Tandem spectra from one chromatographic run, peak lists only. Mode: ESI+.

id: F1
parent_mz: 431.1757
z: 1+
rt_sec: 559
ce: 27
mz: [90.9762, 158.9630, 167.0689, 226.9500, 431.1755]
i: [2, 4, 1, 2, 100]

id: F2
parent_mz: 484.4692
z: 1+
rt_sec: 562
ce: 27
mz: [88.0752, 133.1004, 200.1995, 218.2102, 228.2305, 255.2300, 256.2616, 274.2720, 283.2610, 311.2921, 484.4688]
i: [1, 1, 13, 1, 14, 10, 13, 1, 10, 12, 100]

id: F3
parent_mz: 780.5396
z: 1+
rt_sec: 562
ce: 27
mz: [86.0961, 184.0721, 185.0756, 186.0764, 639.4914]
i: [3, 100, 24, 9, 5]

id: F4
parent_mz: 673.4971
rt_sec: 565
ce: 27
mz: [184.0722, 673.4969]
i: [100, 10]

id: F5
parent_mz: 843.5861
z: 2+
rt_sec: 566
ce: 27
mz: [87.0435, 89.0593, 109.1003, 133.0850, 163.1107, 171.1369, 173.4953, 173.5048, 177.1109, 199.1679, 227.1989, 228.2018, 255.2301, 256.2341, 283.2616, 309.2766, 331.1710, 406.9771, 639.4539, 652.4290, 707.4911]
i: [5, 12, 4, 11, 6, 45, 9, 10, 7, 34, 100, 3, 69, 5, 3, 15, 3, 3, 5, 3, 18]

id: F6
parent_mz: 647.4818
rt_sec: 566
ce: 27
mz: [184.0721, 313.2711, 335.2168, 391.2426, 647.4811]
i: [6, 1, 13, 8, 100]

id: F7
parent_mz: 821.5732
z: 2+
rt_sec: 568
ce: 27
mz: [89.0592, 133.0850, 137.0585, 171.1368, 173.4994, 177.1107, 184.0720, 199.1678, 227.1988, 228.2023, 255.2299, 256.2333, 287.1471, 309.2758, 512.4407, 636.4301, 638.4785, 695.5031, 753.5300]
i: [11, 9, 3, 31, 11, 4, 11, 29, 100, 11, 58, 10, 3, 10, 3, 9, 4, 12, 7]

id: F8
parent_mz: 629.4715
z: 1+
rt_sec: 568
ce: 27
mz: [89.0590, 121.0423, 133.0850, 177.1102, 209.1134, 249.1437, 291.1906, 293.2069, 319.2219, 331.2224, 335.2166, 347.2164, 349.2323, 349.3199, 375.2482, 408.3574, 445.7890, 494.4267, 572.3691, 611.4646, 629.4705]
i: [2, 1, 2, 1, 2, 3, 1, 5, 1, 1, 1, 3, 20, 1, 1, 1, 1, 1, 1, 1, 100]

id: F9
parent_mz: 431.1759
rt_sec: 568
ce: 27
mz: [90.9762, 158.9630, 167.0690, 226.9498, 431.1757]
i: [4, 8, 1, 3, 100]

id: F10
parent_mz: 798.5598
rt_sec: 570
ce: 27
mz: [86.0959, 184.0721, 798.5619]
i: [3, 100, 3]

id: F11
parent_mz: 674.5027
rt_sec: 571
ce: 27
mz: [184.0722, 185.0755, 674.5004]
i: [100, 15, 11]

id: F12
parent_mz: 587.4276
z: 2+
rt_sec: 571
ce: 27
mz: [81.0693, 89.0591, 95.0848, 133.0850, 155.1059, 173.1158, 173.5024, 174.1193, 195.1366, 199.1680, 227.1990, 228.2022, 250.1762, 255.2301, 277.2140, 278.2174, 283.2611, 284.2644, 295.2251, 296.2285, 311.2926, 587.4207]
i: [3, 5, 5, 6, 8, 10, 9, 3, 4, 5, 100, 3, 11, 52, 7, 4, 93, 7, 3, 5, 5, 6]

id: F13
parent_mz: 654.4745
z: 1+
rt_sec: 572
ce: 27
mz: [95.0849, 121.1003, 227.1985, 228.2024, 279.2291, 317.2063, 318.2100, 319.2215, 320.2255, 337.2722, 338.2743, 339.2849, 340.2896, 373.2332, 374.2363, 513.4438, 581.2397, 611.4219, 654.4742]
i: [1, 1, 1, 1, 1, 12, 9, 1, 1, 1, 1, 1, 1, 3, 5, 1, 2, 1, 100]

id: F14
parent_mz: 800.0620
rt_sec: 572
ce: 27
mz: [184.0721, 199.1680, 227.1990, 255.2301]
i: [100, 3, 9, 6]

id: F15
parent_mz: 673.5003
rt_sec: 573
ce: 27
mz: [184.0722, 673.4973]
i: [100, 10]

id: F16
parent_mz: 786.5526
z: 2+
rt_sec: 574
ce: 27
mz: [87.0435, 89.0593, 95.0849, 123.1159, 133.0851, 137.0589, 155.0693, 156.1121, 173.4991, 177.1109, 184.0721, 199.0962, 227.1989, 255.2299, 256.2343, 279.2302, 283.2612, 284.2639, 287.1464, 311.2922, 312.2968, 406.8601, 406.8948, 406.9273, 597.4833, 599.5015, 600.5021, 601.5066, 645.4835, 645.5389, 786.5513, 1418.5063]
i: [6, 18, 7, 3, 22, 3, 3, 10, 22, 9, 100, 3, 56, 52, 3, 7, 52, 3, 5, 68, 6, 3, 4, 3, 16, 7, 27, 42, 12, 7, 5, 3]

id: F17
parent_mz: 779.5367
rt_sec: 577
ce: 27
mz: [184.0721, 185.0756]
i: [100, 13]

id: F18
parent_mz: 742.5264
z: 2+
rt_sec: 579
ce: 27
mz: [83.0849, 87.0435, 89.0593, 95.0848, 97.1006, 109.1004, 123.1159, 133.0851, 135.1159, 173.4962, 173.5055, 177.1109, 184.0721, 185.0751, 227.1990, 243.1208, 245.2243, 255.2302, 263.2348, 265.2506, 279.2301, 283.2612, 284.2649, 287.1466, 306.2772, 308.2927, 311.2921, 312.2960, 317.2455, 333.2393, 335.2545, 337.2712, 339.2872, 427.3018, 601.5151, 742.5214]
i: [6, 6, 24, 14, 7, 11, 12, 34, 6, 20, 13, 10, 56, 6, 90, 7, 6, 93, 12, 22, 15, 89, 7, 7, 60, 87, 84, 6, 12, 6, 6, 44, 30, 18, 100, 6]

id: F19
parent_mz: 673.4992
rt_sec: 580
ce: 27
mz: [184.0721, 673.4976]
i: [100, 9]

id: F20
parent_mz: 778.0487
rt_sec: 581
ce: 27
mz: [86.0960, 89.0592, 133.0851, 146.9808, 171.1369, 184.0721, 199.1680, 227.1991, 255.2302, 309.2765, 594.4537, 718.4444]
i: [4, 4, 4, 7, 6, 100, 5, 17, 13, 3, 11, 3]

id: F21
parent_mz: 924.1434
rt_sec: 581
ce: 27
mz: [89.0593, 133.0852, 199.1678, 227.1990, 228.2024, 255.2301]
i: [8, 5, 9, 100, 9, 12]

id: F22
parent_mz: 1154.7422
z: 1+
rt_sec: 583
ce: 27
mz: [99.0887, 165.0538, 188.0866, 219.1000, 219.1728, 220.1037, 221.1160, 222.0327, 376.2960, 405.8501, 405.9036, 405.9508, 405.9866, 406.0164, 406.0436, 415.1716, 416.1222, 471.2339, 527.2957, 563.2241, 579.2183, 619.2874, 635.2816, 675.3489, 691.3420, 727.2693, 731.4100, 737.4305, 745.2813, 747.4043, 801.3462, 803.4696, 809.6754, 859.5312, 895.4542, 993.7792]
i: [9, 13, 9, 26, 37, 14, 42, 9, 9, 12, 9, 12, 12, 14, 10, 52, 9, 18, 26, 51, 100, 24, 70, 29, 48, 29, 20, 9, 52, 50, 13, 21, 10, 22, 16, 9]

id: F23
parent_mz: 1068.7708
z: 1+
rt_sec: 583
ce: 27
mz: [155.0695, 227.1990, 255.2300, 283.2611]
i: [4, 84, 53, 100]

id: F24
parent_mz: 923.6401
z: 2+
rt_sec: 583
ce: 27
mz: [89.0590, 133.0849, 173.4967, 199.1679, 227.1989, 228.2025, 255.2298, 335.2555, 337.2710]
i: [6, 5, 4, 9, 100, 6, 12, 24, 24]

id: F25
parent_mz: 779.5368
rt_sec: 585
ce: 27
mz: [86.0960, 184.0721, 185.0756, 599.4996]
i: [4, 100, 12, 3]

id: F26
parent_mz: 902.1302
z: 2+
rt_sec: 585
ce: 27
mz: [89.0592, 133.0851, 173.4991, 199.1678, 227.1989, 228.2023, 255.2300]
i: [5, 6, 5, 8, 100, 11, 10]

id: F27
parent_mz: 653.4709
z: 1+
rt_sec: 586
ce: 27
mz: [95.0849, 109.1003, 121.1001, 163.1466, 261.2198, 279.2299, 317.2063, 319.2218, 335.2557, 337.2711, 338.2747, 339.2810, 340.2891, 373.2318, 600.5034, 618.5077, 653.4702]
i: [1, 1, 1, 1, 1, 1, 22, 2, 1, 6, 6, 1, 1, 8, 4, 2, 100]

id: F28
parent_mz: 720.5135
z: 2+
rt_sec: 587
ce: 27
mz: [89.0592, 95.0851, 97.1007, 109.1005, 121.0276, 125.0953, 133.0850, 149.1313, 151.1107, 161.1316, 171.1003, 173.4987, 184.0721, 189.1108, 227.1988, 239.2348, 241.1932, 255.2302, 259.2036, 271.1309, 277.2142, 283.2609, 285.1465, 295.2243, 297.1460, 311.2920, 315.1567, 329.1723, 333.1671, 335.2551, 347.1822, 379.2239, 397.2344, 411.2493, 415.2448, 429.2605]
i: [11, 5, 6, 5, 5, 8, 10, 5, 6, 5, 15, 7, 18, 28, 40, 5, 6, 31, 8, 24, 65, 26, 6, 12, 21, 33, 34, 21, 22, 11, 27, 21, 100, 15, 11, 47]

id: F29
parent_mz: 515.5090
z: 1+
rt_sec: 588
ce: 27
mz: [228.2306, 229.2340, 230.2371, 256.2616, 257.2650, 258.2682, 259.2709, 283.2611, 284.2645, 285.2675, 286.2702, 312.2956, 313.2988, 314.3011, 515.5096]
i: [1, 1, 1, 4, 10, 9, 4, 2, 7, 9, 4, 1, 1, 1, 100]

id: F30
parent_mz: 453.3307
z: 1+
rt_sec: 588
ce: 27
mz: [187.0352, 453.3307]
i: [100, 18]

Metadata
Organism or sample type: Helicoverpa armigera
Acquired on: Thermo Fusion Tribrid Orbitrap
Time: late response (48 h)
Material: whole larvae
Method: positive mode
Medium: artificial diet
Treatment: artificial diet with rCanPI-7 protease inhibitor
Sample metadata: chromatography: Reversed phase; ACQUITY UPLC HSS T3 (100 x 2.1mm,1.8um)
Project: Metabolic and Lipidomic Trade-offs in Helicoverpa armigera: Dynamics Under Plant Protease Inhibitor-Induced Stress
